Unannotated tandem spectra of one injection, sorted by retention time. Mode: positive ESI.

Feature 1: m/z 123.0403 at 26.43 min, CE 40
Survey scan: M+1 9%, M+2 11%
(62.653 160)
(62.658 164)
(100.025 1000)
(104.322 155)
(118.035 904)

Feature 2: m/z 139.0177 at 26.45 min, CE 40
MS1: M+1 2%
(53.062 861)
(56.965 920)
(121.040 1000)

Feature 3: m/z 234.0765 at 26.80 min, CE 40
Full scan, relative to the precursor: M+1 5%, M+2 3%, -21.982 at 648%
(84.094 382)
(144.993 667)
(186.930 381)
(209.763 408)
(234.077 1000)

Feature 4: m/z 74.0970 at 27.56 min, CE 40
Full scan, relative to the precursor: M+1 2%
(67.166 29)
(71.679 35)
(74.097 1000)

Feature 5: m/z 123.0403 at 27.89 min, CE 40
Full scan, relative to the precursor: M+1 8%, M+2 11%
(60.957 155)
(70.917 127)
(100.025 869)
(112.977 134)
(118.035 1000)

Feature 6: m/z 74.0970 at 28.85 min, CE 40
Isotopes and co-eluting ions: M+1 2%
(65.177 27)
(72.572 26)
(74.097 1000)

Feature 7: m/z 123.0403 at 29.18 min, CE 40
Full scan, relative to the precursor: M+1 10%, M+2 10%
(85.075 109)
(100.025 819)
(118.035 1000)

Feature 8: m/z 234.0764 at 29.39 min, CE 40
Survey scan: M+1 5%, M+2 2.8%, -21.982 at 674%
(66.595 172)
(85.275 204)
(101.912 183)
(115.404 172)
(137.350 197)
(144.992 581)
(163.559 170)
(218.722 1000)
(234.076 620)

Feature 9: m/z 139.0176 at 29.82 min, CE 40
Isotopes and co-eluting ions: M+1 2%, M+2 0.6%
(58.952 576)
(63.347 658)
(97.835 650)
(121.039 1000)

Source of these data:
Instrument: Thermo Q Exactive Orbitrap
Run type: medium control
Material: DMEM with 10% fetal bovine serum
Sample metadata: group: +DON; chromatography: HILIC; SeQuant ZIC-pHILIC 5um polymer, 150x2.1mm
Study: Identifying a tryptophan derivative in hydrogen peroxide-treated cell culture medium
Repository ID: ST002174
